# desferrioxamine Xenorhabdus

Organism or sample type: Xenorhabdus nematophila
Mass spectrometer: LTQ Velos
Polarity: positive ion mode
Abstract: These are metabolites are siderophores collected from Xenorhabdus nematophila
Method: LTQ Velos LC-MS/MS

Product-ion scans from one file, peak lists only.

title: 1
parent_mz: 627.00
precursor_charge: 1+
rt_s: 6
ions:
  229.0601: 12
  383.1200: 100
  399.0856: 3
  425.9843: 13
  426.9923: 5
  475.9348: 4
  512.0577: 6
  583.0034: 4
  609.0571: 16
  610.0162: 5

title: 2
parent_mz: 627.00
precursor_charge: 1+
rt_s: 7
ions:
  229.0563: 11
  383.1382: 100
  399.0981: 4
  426.0167: 14
  427.0177: 5
  475.9577: 4
  512.0531: 7
  583.0153: 4
  597.0680: 3
  609.0649: 18
  610.0445: 6

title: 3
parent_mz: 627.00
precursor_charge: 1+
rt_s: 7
ions:
  229.0646: 11
  383.1157: 100
  399.0816: 4
  426.0051: 13
  426.9842: 5
  475.9534: 3
  512.0309: 7
  582.9764: 5
  596.9957: 3
  609.0331: 19
  609.9827: 5

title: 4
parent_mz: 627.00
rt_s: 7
ions:
  229.0874: 10
  383.1921: 100
  426.0504: 9
  427.0325: 4
  475.9852: 4
  512.0938: 8
  609.1259: 14
  610.0997: 5

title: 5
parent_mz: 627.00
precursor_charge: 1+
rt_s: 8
ions:
  229.0847: 8
  383.2047: 100
  426.0539: 6
  512.0775: 5
  609.1017: 10
  610.1581: 4

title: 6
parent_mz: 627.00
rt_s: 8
ions:
  229.0316: 11
  383.1525: 100
  399.0923: 4
  426.0314: 9
  427.0039: 4
  475.9487: 4
  512.0527: 7
  609.0676: 12
  609.9940: 5

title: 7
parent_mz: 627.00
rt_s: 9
ions:
  229.0342: 10
  383.1268: 100
  426.0121: 9
  426.9865: 3
  475.9760: 4
  512.0176: 7
  609.0317: 12
  610.0052: 5

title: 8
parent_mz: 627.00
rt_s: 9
ions:
  229.0641: 11
  383.1447: 100
  399.1019: 4
  426.0167: 7
  427.0061: 4
  475.9684: 4
  512.0669: 7
  609.0469: 12
  609.9915: 4

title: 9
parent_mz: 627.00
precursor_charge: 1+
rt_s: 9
ions:
  229.0616: 12
  383.1366: 100
  399.1156: 3
  425.9889: 8
  426.9929: 3
  475.9481: 3
  512.0454: 7
  609.0353: 12
  609.9949: 4

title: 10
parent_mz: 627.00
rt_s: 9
ions:
  229.0791: 11
  383.1431: 100
  399.1291: 3
  426.0142: 8
  427.0195: 3
  475.9550: 3
  512.0676: 7
  609.0846: 13
  610.0515: 5

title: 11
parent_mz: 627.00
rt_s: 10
ions:
  229.0707: 11
  383.1625: 100
  399.1378: 4
  426.0211: 10
  427.0275: 4
  476.0056: 4
  512.0784: 8
  529.0121: 3
  583.0622: 4
  609.0912: 15
  610.0362: 6

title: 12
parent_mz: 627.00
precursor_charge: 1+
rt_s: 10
ions:
  229.0132: 11
  383.0901: 100
  399.0908: 4
  425.9791: 7
  426.9819: 3
  475.9634: 4
  512.0314: 6
  609.0037: 11
  609.9833: 3

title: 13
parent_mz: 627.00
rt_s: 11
ions:
  229.0306: 10
  383.1281: 100
  399.0650: 4
  425.9811: 7
  426.9881: 3
  475.9426: 3
  512.0050: 6
  609.0154: 12
  610.0001: 4

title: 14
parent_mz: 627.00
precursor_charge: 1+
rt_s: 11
ions:
  229.0434: 10
  383.1831: 100
  399.1292: 3
  426.0036: 7
  427.0587: 3
  475.9867: 3
  512.0670: 7
  609.1029: 12
  610.0674: 4

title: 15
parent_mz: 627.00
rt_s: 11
ions:
  229.0513: 11
  383.1599: 100
  399.0868: 4
  425.9830: 10
  427.0031: 3
  475.9670: 4
  512.0560: 8
  609.0671: 14
  610.0294: 5

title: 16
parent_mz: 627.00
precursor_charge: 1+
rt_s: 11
ions:
  229.0484: 9
  383.1983: 100
  426.0359: 6
  476.0131: 3
  512.0469: 6
  609.0905: 10
  610.0465: 3

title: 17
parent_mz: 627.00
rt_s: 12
ions:
  229.0345: 9
  383.1279: 100
  426.0088: 7
  475.9463: 3
  512.0314: 7
  609.0671: 13
  610.0106: 4

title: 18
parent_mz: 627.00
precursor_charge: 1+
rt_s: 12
ions:
  229.0470: 9
  383.1736: 100
  425.9580: 6
  475.9455: 3
  512.0348: 5
  609.0493: 10
  609.9824: 3

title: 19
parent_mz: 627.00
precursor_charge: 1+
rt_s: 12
ions:
  229.1002: 10
  383.1858: 100
  399.1408: 4
  426.0331: 8
  427.0340: 3
  475.9916: 4
  512.1117: 7
  609.1404: 14
  610.0939: 5

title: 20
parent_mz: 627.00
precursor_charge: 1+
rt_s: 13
ions:
  229.0238: 9
  383.1586: 100
  399.0860: 3
  426.0063: 6
  475.9417: 3
  512.0482: 6
  609.0366: 10
  609.9868: 3

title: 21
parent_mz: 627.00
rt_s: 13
ions:
  229.0844: 10
  383.1805: 100
  399.1187: 4
  426.0242: 8
  427.0311: 3
  476.0209: 5
  512.0475: 7
  609.0957: 13
  610.0502: 4

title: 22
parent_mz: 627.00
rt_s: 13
ions:
  229.0681: 11
  383.1557: 100
  399.0961: 3
  426.0308: 7
  427.0349: 3
  475.9595: 4
  512.0651: 6
  609.0446: 12
  609.9996: 4

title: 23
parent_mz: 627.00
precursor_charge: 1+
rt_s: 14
ions:
  229.0459: 11
  383.1525: 100
  399.1103: 3
  425.9942: 7
  426.9966: 3
  475.9084: 3
  512.0420: 6
  609.0441: 11
  610.0258: 4

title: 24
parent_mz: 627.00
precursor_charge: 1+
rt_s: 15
ions:
  229.0518: 12
  383.1129: 100
  426.0067: 9
  427.0079: 4
  475.9340: 4
  512.0606: 8
  609.0165: 13
  609.9827: 5

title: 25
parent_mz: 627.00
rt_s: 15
ions:
  229.0305: 11
  383.1468: 100
  399.0816: 3
  425.9985: 7
  426.9832: 4
  475.9850: 3
  512.0679: 7
  609.0609: 12
  610.0587: 4

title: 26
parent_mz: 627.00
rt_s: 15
ions:
  229.0734: 11
  383.1573: 100
  399.1225: 3
  425.9907: 8
  427.0027: 3
  475.9559: 4
  512.0619: 7
  609.0801: 14
  610.0414: 4

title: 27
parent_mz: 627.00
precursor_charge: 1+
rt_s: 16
ions:
  229.0243: 9
  383.1189: 100
  399.0849: 3
  425.9982: 7
  512.0389: 5
  609.0597: 10
  609.9896: 4

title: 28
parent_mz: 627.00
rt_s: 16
ions:
  229.0383: 12
  383.1129: 100
  399.0593: 4
  425.9602: 8
  427.0601: 3
  475.9408: 4
  512.0054: 6
  609.0355: 12
  609.9991: 4

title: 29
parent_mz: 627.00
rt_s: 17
ions:
  229.0729: 9
  383.1838: 100
  426.0286: 6
  512.1005: 6
  609.1066: 10
  610.0320: 3

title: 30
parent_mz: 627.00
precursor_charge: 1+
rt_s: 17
ions:
  229.0719: 9
  383.1786: 100
  399.1163: 3
  426.0175: 7
  427.0310: 3
  512.0833: 6
  609.0859: 10
  610.0472: 3

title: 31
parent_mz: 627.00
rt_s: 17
ions:
  229.0678: 11
  383.1859: 100
  399.2177: 4
  426.0290: 7
  427.0323: 3
  475.9946: 3
  512.1205: 7
  609.1062: 12
  610.1565: 5

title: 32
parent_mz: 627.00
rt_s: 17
ions:
  229.0683: 11
  383.1786: 100
  399.0864: 4
  426.0595: 8
  427.0518: 4
  475.9946: 4
  512.0870: 7
  583.0950: 3
  609.0831: 13
  610.0616: 4

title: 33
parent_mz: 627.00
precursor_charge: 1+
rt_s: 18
ions:
  229.0616: 10
  383.1470: 100
  383.7692: 4
  399.1127: 3
  426.0242: 6
  475.9412: 3
  512.0581: 6
  609.0756: 11
  610.0562: 4

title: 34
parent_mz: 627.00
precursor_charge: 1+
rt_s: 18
ions:
  229.0644: 12
  383.1258: 100
  399.0873: 3
  425.9912: 8
  475.9862: 4
  512.0668: 7
  609.0702: 13
  610.0183: 4

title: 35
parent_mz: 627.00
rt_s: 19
ions:
  229.0228: 12
  383.1199: 100
  399.0409: 4
  425.9674: 8
  426.9868: 3
  475.9114: 3
  512.0280: 7
  609.0367: 13
  609.9899: 4

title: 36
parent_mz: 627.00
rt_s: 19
ions:
  229.0721: 9
  383.1808: 100
  399.1316: 4
  426.0118: 6
  427.0338: 3
  475.9633: 3
  512.0762: 6
  609.1107: 11
  610.0344: 3

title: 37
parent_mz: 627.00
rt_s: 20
ions:
  229.0148: 11
  383.1235: 100
  399.0567: 4
  425.9218: 8
  426.9697: 3
  475.8943: 4
  511.9954: 6
  609.0187: 11
  609.9669: 4

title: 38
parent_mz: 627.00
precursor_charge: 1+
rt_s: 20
ions:
  229.0750: 9
  383.1916: 100
  399.1256: 3
  426.0384: 6
  512.0786: 6
  609.1077: 11
  610.0707: 4

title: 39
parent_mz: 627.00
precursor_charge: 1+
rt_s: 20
ions:
  229.0538: 9
  383.1866: 100
  399.1146: 3
  425.9989: 6
  512.0392: 5
  609.0670: 10
  610.0189: 3

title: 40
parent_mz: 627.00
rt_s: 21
ions:
  229.0582: 12
  383.1361: 100
  399.0923: 3
  425.9857: 8
  426.9720: 4
  475.9393: 4
  512.0389: 6
  609.0446: 12
  609.9896: 4
